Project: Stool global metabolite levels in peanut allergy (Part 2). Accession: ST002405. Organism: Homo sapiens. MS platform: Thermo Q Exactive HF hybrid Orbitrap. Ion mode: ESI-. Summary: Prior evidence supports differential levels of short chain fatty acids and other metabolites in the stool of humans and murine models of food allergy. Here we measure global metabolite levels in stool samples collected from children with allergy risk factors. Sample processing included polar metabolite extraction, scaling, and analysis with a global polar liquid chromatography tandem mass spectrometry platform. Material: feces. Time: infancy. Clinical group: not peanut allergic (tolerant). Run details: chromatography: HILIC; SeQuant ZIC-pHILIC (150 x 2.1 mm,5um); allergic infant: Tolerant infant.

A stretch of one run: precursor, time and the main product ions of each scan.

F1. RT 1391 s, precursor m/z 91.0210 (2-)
strong (>30%): 74.990 93.000
medium (5-30%): 59.966 91.021
weak (<5%): 75.961

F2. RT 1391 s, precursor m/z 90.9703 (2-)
strong (>30%): 74.990 93.000
medium (5-30%): 59.966 75.961 90.970

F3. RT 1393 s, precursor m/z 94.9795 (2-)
strong (>30%): 76.969 94.980

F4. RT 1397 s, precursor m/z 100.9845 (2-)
strong (>30%): 56.995 60.992
medium (5-30%): 78.351 81.874
weak (<5%): 69.046 70.704 71.875 71.954 74.977 75.026 78.292 78.325 81.790 85.640

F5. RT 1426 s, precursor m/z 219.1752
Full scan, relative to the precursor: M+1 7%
strong (>30%): 219.176
weak (<5%): 58.933 77.928 77.934 77.939 78.062 78.077 78.081 78.103 107.873 155.930

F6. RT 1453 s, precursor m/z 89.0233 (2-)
strong (>30%): 89.023
weak (<5%): 69.002 69.022 71.012 71.879 71.926 75.043 77.948 78.284 78.290 78.343 85.567 87.007 98.554

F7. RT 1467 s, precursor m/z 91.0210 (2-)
strong (>30%): 74.990 93.000
medium (5-30%): 59.966 91.021
weak (<5%): 75.961

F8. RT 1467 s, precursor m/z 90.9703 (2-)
strong (>30%): 74.990 93.000
medium (5-30%): 59.966 90.970
weak (<5%): 59.013 75.961

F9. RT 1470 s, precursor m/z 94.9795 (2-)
strong (>30%): 76.969 94.980

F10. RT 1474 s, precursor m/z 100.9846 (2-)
strong (>30%): 56.995 60.992
weak (<5%): 54.128 58.936 71.900 71.961 77.946 78.222 78.245 78.427 78.454 86.364 98.482 109.132

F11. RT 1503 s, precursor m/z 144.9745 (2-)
strong (>30%): 54.126 56.995 68.997 71.918 78.279 78.284 78.304 81.821 85.580 85.603 107.878 133.825 156.090 156.104

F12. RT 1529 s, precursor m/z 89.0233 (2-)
strong (>30%): 89.023
weak (<5%): 58.934 66.170 66.422 68.964 69.059 69.097 71.013 71.679 71.866 77.940 85.689 87.007 107.876

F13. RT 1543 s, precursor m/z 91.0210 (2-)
strong (>30%): 74.990 93.000
medium (5-30%): 59.966 91.021
weak (<5%): 59.013 75.961

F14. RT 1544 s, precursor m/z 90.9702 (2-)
strong (>30%): 74.990 93.000
medium (5-30%): 59.966 90.970
weak (<5%): 59.013 75.961

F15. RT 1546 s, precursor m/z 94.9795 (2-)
strong (>30%): 76.969 94.980
weak (<5%): 58.971

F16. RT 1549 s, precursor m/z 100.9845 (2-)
strong (>30%): 56.995 60.992

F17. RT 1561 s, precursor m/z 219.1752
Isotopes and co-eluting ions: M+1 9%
strong (>30%): 219.176
weak (<5%): 58.932 77.887 77.986 78.104 93.934 107.875 156.023 156.038

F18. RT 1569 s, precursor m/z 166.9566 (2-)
strong (>30%): 60.992 122.967 166.957
medium (5-30%): 56.995 59.984 140.977 184.967
weak (<5%): 58.480 66.403 69.134 75.121 88.194 133.933 156.217

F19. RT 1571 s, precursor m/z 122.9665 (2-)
strong (>30%): 56.995 59.984
medium (5-30%): 53.736 58.936 71.663 78.039 78.198 86.364 93.708 96.227 101.538 107.881 122.966 133.854

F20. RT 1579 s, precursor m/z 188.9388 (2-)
strong (>30%): 56.995 188.939
medium (5-30%): 59.984 206.950
weak (<5%): 75.176 77.945 78.412 78.479 96.228 107.884 121.786 133.957 156.244 162.960

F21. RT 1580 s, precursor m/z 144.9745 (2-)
strong (>30%): 56.995
medium (5-30%): 51.274 58.937 59.333 64.418 72.032 75.138 75.143 78.518 81.982 86.367 109.164 122.277 127.379

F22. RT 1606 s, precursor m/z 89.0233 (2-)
strong (>30%): 89.023
weak (<5%): 58.935 59.013 68.966 68.970 69.043 71.013 71.867 71.871 75.029 77.943 78.344 86.362 87.007

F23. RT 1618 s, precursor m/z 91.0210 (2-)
strong (>30%): 74.990 93.000
medium (5-30%): 59.966 91.021
weak (<5%): 59.012 75.961

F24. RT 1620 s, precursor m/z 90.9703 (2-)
strong (>30%): 74.990 93.000
medium (5-30%): 59.966 90.970
weak (<5%): 59.013 75.961

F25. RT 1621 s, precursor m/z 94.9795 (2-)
strong (>30%): 76.969 94.980
weak (<5%): 58.971

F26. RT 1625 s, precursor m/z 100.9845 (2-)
strong (>30%): 56.995 60.992
weak (<5%): 71.925 71.929 75.017 75.022 75.043 78.292 78.341 78.365 81.837 85.630 86.357 89.626

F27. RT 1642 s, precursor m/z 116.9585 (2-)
strong (>30%): 60.992 72.969
medium (5-30%): 73.028
weak (<5%): 57.093 64.414 77.618 77.871 77.937 77.949 81.077 85.067 86.359 99.924 107.875

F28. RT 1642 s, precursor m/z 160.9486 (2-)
strong (>30%): 60.992 72.969
medium (5-30%): 116.959
weak (<5%): 101.023 160.948

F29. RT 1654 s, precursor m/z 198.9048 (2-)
strong (>30%): 60.992 154.915
medium (5-30%): 172.926 198.905
weak (<5%): 59.984 72.969

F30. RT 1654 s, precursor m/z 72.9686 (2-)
strong (>30%): 58.935 77.493 77.724 77.738 77.801 77.886 77.901 77.907 77.944 77.973 78.056 78.080 86.362 89.099

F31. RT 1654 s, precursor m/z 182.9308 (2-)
strong (>30%): 60.992 138.941 182.931
medium (5-30%): 56.995 59.984 156.951
weak (<5%): 72.220 77.976 82.064 86.358 107.873 121.777 133.792 156.057

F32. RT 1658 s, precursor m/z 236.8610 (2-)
strong (>30%): 72.969 236.861
medium (5-30%): 59.984
weak (<5%): 60.992 98.948 130.938 254.872

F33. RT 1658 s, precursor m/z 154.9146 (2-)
strong (>30%): 59.984 72.969
medium (5-30%): 60.992 72.074 72.094 72.204 75.172 77.947 78.478 81.950 82.156 107.883 121.794 133.868

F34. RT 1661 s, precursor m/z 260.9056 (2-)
strong (>30%): 60.992 72.969 116.959 154.915 160.949 198.905 204.913
medium (5-30%): 172.924
weak (<5%): 56.995 59.984 133.821 156.090 184.413 216.915

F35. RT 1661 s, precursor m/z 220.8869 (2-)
strong (>30%): 220.887
medium (5-30%): 56.995 59.984 72.969
weak (<5%): 54.130 60.992 69.211 72.124 75.230 78.536 78.553 133.753 156.002 156.014

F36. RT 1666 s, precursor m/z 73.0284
strong (>30%): 73.028
weak (<5%): 50.798 58.938 63.523 66.095 66.130 68.776 68.816 68.820 68.842 68.881 68.899 68.924 68.939

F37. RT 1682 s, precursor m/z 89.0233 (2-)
strong (>30%): 89.023
weak (<5%): 58.935 61.226 71.013 71.820 71.933 75.078 75.148 78.373 78.378 78.453 78.480 87.007 101.548

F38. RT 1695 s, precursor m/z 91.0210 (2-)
strong (>30%): 74.990 93.000
medium (5-30%): 59.966 75.961 91.021
weak (<5%): 59.012

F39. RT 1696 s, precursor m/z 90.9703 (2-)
strong (>30%): 74.990 93.000
medium (5-30%): 59.966 75.961 90.970
weak (<5%): 59.013

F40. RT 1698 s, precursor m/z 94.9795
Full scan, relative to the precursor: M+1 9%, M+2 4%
strong (>30%): 76.969 94.980
weak (<5%): 58.971

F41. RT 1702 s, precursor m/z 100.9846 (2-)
strong (>30%): 56.995 60.992
weak (<5%): 55.277 58.933 71.577 74.727 78.052 78.143 78.154 86.356 93.914 102.742 107.872 115.698

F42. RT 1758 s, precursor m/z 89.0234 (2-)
strong (>30%): 89.023
weak (<5%): 68.919 68.934 71.012 74.878 75.080 77.749 78.164 81.700 85.678 87.007 96.229 104.084 107.883

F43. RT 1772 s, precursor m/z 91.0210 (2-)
strong (>30%): 74.990 93.000
medium (5-30%): 59.966 75.961 91.021

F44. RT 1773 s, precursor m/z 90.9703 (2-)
strong (>30%): 74.990 93.000
medium (5-30%): 59.966 90.970
weak (<5%): 75.961

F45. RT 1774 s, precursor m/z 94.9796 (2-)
strong (>30%): 76.969 94.980
weak (<5%): 58.971

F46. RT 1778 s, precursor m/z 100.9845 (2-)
strong (>30%): 56.995 60.992
weak (<5%): 54.130 66.299 69.007 70.700 71.910 71.942 75.006 75.031 75.035 77.947 78.338 78.343
